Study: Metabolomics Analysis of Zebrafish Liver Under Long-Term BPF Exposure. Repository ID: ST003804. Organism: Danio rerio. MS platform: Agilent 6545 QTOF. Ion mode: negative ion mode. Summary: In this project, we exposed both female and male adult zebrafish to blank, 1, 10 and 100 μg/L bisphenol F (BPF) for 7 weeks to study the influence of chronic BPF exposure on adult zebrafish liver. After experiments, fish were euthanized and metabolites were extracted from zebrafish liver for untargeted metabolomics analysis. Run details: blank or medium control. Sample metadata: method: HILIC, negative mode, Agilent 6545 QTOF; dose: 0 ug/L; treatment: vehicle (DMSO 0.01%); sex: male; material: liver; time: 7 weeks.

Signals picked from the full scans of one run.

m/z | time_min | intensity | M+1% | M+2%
827.2 | 1.70 | 5.5e2 | - | -
213.1 | 1.72 | 6.5e2 | - | -
239.1 | 1.72 | 5.2e2 | - | -
114.9 | 1.74 | 7.5e3 | - | -
742.4 | 1.74 | 2.2e3 | 38 | -
553.3 | 1.74 | 1.4e3 | 35 | -
136.0 | 1.74 | 7.7e2 | - | -
261.0 | 1.74 | 5.5e2 | - | -
116.9 | 1.77 | 3.5e3 | - | -
203.9 | 1.77 | 1.0e3 | - | -
531.3 | 1.79 | 5.6e5 | 24 | 5
249.0 | 1.79 | 8.6e4 | - | -
774.3 | 1.80 | 7.6e3 | 37 | 12
529.3 | 1.80 | 5.2e3 | 28 | -
498.3 | 1.80 | 4.3e3 | 25 | -
113.0 | 1.80 | 1.5e3 | - | -
183.0 | 1.80 | 1.1e3 | - | -
242.0 | 1.82 | 1.3e5 | 7 | 3
87.0 | 1.82 | 1.9e3 | - | -
238.1 | 1.82 | 9.4e2 | - | -
114.0 | 1.82 | 6.7e2 | - | -
527.3 | 1.82 | 6.5e2 | - | -
547.3 | 1.84 | 2.1e4 | 24 | -
316.3 | 1.84 | 1.7e4 | - | -
556.3 | 1.84 | 1.7e4 | 20 | -
480.3 | 1.84 | 1.4e4 | - | -
452.3 | 1.84 | 1.4e4 | - | -
237.1 | 1.84 | 4.8e3 | 15 | -
228.0 | 1.84 | 4.1e3 | - | -
619.3 | 1.84 | 2.8e3 | - | -
129.0 | 1.84 | 1.8e3 | - | -
545.3 | 1.84 | 1.4e3 | - | -
241.1 | 1.84 | 5.1e2 | - | -
514.3 | 1.85 | 2.7e5 | 21 | 4
91.0 | 1.85 | 1.1e4 | - | -
524.3 | 1.85 | 8.0e3 | 21 | -
121.0 | 1.85 | 5.3e3 | - | -
384.2 | 1.85 | 3.4e3 | - | -
599.3 | 1.85 | 2.8e3 | - | -
248.1 | 1.85 | 2.3e3 | - | -
264.1 | 1.85 | 2.1e3 | - | -
496.3 | 1.85 | 1.7e3 | 28 | -
101.1 | 1.85 | 1.6e3 | - | -
507.3 | 1.85 | 1.4e3 | 27 | -
115.1 | 1.85 | 1.1e3 | - | -
305.1 | 1.85 | 1.0e3 | - | -
162.0 | 1.85 | 6.6e2 | - | -
123.9 | 1.85 | 5.9e2 | - | -
215.1 | 1.85 | 5.2e2 | - | -
246.0 | 1.87 | 1.3e3 | - | -
308.1 | 1.87 | 6.4e2 | - | -
75.0 | 1.87 | 5.8e2 | - | -
236.1 | 1.87 | 4.5e2 | - | -
224.1 | 1.89 | 1.0e3 | - | -
709.3 | 1.89 | 5.9e2 | - | -
89.0 | 1.89 | 5.0e2 | - | -
190.1 | 1.90 | 7.9e2 | - | -
92.0 | 1.90 | 5.1e2 | - | -
341.1 | 1.92 | 1.4e3 | - | -
556.4 | 1.92 | 6.7e2 | - | -
281.1 | 1.94 | 1.7e3 | - | -
560.9 | 1.94 | 5.2e2 | - | -
712.3 | 1.94 | 5.0e2 | - | -
134.0 | 1.95 | 2.0e3 | - | -
465.3 | 1.97 | 3.5e3 | 27 | -
212.0 | 1.97 | 7.1e2 | - | -
357.1 | 1.99 | 9.8e2 | - | -
498.3 | 2.00 | 3.7e3 | 28 | -
672.3 | 2.00 | 7.7e2 | 39 | -
407.3 | 2.04 | 1.2e3 | - | -
105.0 | 2.04 | 8.6e2 | - | -
234.1 | 2.05 | 2.5e4 | 8 | 4
469.2 | 2.05 | 7.8e2 | - | -
408.0 | 2.07 | 3.5e3 | 18 | 16
145.0 | 2.09 | 4.0e3 | - | -
229.0 | 2.09 | 1.1e3 | - | -
87.0 | 2.09 | 4.9e2 | - | -
229.1 | 2.10 | 8.3e2 | - | -
127.0 | 2.10 | 5.4e2 | - | -
318.5 | 2.10 | 4.6e2 | - | -
231.6 | 2.12 | 3.6e3 | 14 | -
232.1 | 2.12 | 8.2e2 | - | -
201.1 | 2.14 | 6.8e2 | - | -
311.2 | 2.17 | 7.3e2 | - | -
111.0 | 2.18 | 3.8e3 | - | -
101.0 | 2.18 | 4.2e2 | - | -
111.0 | 2.20 | 3.1e3 | - | -
270.0 | 2.22 | 4.6e2 | - | -
85.0 | 2.22 | 4.5e2 | - | -
83.0 | 2.25 | 1.1e3 | - | -
115.1 | 2.25 | 6.0e2 | - | -
154.9 | 2.25 | 4.5e2 | - | -
539.2 | 2.27 | 9.8e2 | 30 | -
77.0 | 2.27 | 8.9e2 | - | -
224.5 | 2.28 | 1.9e3 | - | -
210.0 | 2.28 | 7.0e2 | - | -
311.1 | 2.28 | 6.8e2 | - | -
169.1 | 2.30 | 4.6e2 | - | -
173.0 | 2.32 | 2.5e3 | - | -
325.2 | 2.32 | 7.6e2 | - | -
